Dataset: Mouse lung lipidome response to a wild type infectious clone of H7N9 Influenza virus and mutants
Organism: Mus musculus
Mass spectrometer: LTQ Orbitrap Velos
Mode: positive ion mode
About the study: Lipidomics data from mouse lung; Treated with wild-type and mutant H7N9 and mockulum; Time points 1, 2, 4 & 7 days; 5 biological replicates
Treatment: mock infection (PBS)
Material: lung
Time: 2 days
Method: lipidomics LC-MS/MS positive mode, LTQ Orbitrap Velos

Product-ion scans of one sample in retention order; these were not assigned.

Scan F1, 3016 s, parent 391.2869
above 20% of base peak: [113.091; 148.966; 166.948; 261.062; 279.127]
5-20%: [373.282]

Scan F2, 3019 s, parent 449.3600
above 20% of base peak: [85.118; 141.077; 142.110; 289.153; 290.197; 291.151; 308.186; 309.186; 431.399]
5-20%: [99.090; 100.082; 143.083; 430.232; 432.450]

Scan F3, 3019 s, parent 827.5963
above 20% of base peak: [184.074; 305.981; 306.983; 307.982]
5-20%: [104.108; 146.982; 185.077]
below 5%: [206.056; 649.481; 650.482]

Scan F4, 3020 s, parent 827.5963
above 20% of base peak: [769.515; 809.648]
5-20%: [184.049; 305.900; 306.973; 307.980; 642.595; 645.449; 709.607; 725.642; 741.623; 767.597; 768.641; 810.502]

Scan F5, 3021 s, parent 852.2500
above 20% of base peak: [355.129; 357.138; 816.645; 817.272]
5-20%: [281.075; 356.123; 371.100; 429.142; 445.131; 446.177; 447.139; 505.239; 578.545; 579.252]

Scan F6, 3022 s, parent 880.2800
above 20% of base peak: [281.000; 355.035; 356.069; 357.030; 431.058; 445.163; 447.075; 505.117; 636.524; 793.639; 817.179]
5-20%: [428.974; 430.048; 579.098]

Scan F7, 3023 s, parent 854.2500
above 20% of base peak: [357.147; 795.614; 819.118]
5-20%: [355.086; 356.180; 373.113; 431.113; 447.193; 504.857; 506.147; 521.294; 669.630; 817.836; 836.630]

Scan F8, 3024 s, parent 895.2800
above 20% of base peak: [282.984; 613.603; 635.647; 639.284; 710.665; 725.621; 808.503; 809.845; 810.754; 835.647; 836.654; 849.832; 876.824; 877.723]

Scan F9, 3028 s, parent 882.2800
above 20% of base peak: [355.081; 356.118; 357.092; 358.092; 359.116; 577.185; 638.591; 794.607; 795.589; 819.026]
5-20%: [447.122; 507.082; 697.728; 864.660]

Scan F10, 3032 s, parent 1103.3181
above 20% of base peak: [281.031; 341.028; 355.020; 356.067; 357.017; 371.114; 372.041; 373.052; 428.917; 431.127; 445.210; 446.079; 447.202; 584.450]

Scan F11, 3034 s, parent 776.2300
above 20% of base peak: [183.995; 371.078; 429.132; 503.187; 591.593; 635.519; 741.078; 758.619]
5-20%: [281.068; 355.061; 445.175; 652.798; 677.571; 757.617]

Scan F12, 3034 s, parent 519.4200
above 20% of base peak: [95.086; 100.112; 109.102; 113.141; 123.116; 145.941; 226.077; 239.983; 287.050; 331.934; 348.771; 352.283; 415.034]

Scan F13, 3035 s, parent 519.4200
above 20% of base peak: [474.329; 501.500; 502.480; 503.229]
5-20%: [281.213; 415.157; 429.204; 431.313; 445.382; 456.321; 459.376; 460.438; 461.328; 483.520]

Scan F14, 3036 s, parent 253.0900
above 20% of base peak: [192.990; 194.993; 210.938; 217.181; 235.098]
5-20%: [123.052; 137.069; 151.052; 169.054; 197.140; 207.151]
below 5%: [97.084; 125.152; 236.061]

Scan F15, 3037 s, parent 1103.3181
above 20% of base peak: [267.021; 281.063; 340.965; 355.157; 356.065; 371.020; 372.044; 429.012; 430.079; 445.123; 446.097; 1103.306]
5-20%: [342.039; 503.129]

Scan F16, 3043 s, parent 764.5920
above 20% of base peak: [623.550]
5-20%: [184.109; 579.671; 706.607; 719.593]

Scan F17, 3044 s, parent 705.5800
above 20% of base peak: [184.073]
5-20%: [103.112; 144.933; 185.077; 186.933; 194.183; 211.853; 310.670; 339.959; 421.024; 572.709; 579.736; 587.111]
below 5%: [142.068]

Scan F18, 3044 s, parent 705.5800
above 20% of base peak: [184.082]
5-20%: [185.095; 186.035; 687.659; 688.624]

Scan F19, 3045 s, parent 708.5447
above 20% of base peak: [184.074; 185.077; 186.078]
below 5%: [187.081]

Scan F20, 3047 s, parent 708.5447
above 20% of base peak: [184.001; 185.003; 186.021]
5-20%: [664.550]
below 5%: [187.000]

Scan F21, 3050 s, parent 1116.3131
above 20% of base peak: [655.468; 669.711; 726.198; 728.645; 729.654; 787.511; 889.797; 919.240; 951.746; 1006.028; 1057.628; 1073.029; 1099.243; 1100.094]

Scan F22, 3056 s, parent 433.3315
above 20% of base peak: [85.112; 127.075; 141.076; 148.973; 275.152; 289.039; 293.132; 307.172; 320.891; 322.900]
5-20%: [99.055; 415.465; 416.325]
below 5%: [210.959]

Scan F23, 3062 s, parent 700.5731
above 20% of base peak: [505.163; 595.213; 682.674]
5-20%: [357.237; 364.361; 371.110; 520.564; 559.655; 579.263; 594.229; 637.477; 641.432; 642.411; 683.550]

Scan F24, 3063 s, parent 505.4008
above 20% of base peak: [281.139; 283.084; 417.096; 459.546; 460.367; 487.460; 488.420; 489.122]
5-20%: [282.109; 415.066; 424.290; 445.349; 447.294; 490.164]

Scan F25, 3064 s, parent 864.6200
above 20% of base peak: [355.011; 371.140; 414.977; 429.013; 489.054; 563.073; 564.051; 579.116; 653.175; 679.556; 728.510; 801.187; 802.237; 806.604]

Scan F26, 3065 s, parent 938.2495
above 20% of base peak: [355.064; 429.104; 563.265; 579.227; 637.069; 653.174; 678.706; 728.620]
5-20%: [283.008; 371.043; 415.070; 677.714; 875.310; 920.495]

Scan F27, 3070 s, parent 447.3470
above 20% of base peak: [141.057; 289.052; 307.146]
5-20%: [85.096; 99.074; 148.951]

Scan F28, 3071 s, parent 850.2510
above 20% of base peak: [355.069; 371.072; 503.116; 815.201]
5-20%: [281.038; 297.036; 341.011; 429.109; 445.242; 519.182; 577.102; 814.039; 832.705]
below 5%: [593.351]

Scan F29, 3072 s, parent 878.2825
above 20% of base peak: [280.919; 355.026; 371.133; 429.026; 445.058; 503.166; 815.134]
5-20%: [267.002; 341.043; 519.233; 577.081; 818.566; 819.624; 860.200]

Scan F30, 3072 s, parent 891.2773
above 20% of base peak: [728.510; 729.605; 755.653; 872.738; 873.778]
5-20%: [280.996; 430.122; 503.172; 504.200; 706.556; 707.678; 806.639; 830.946; 831.616]
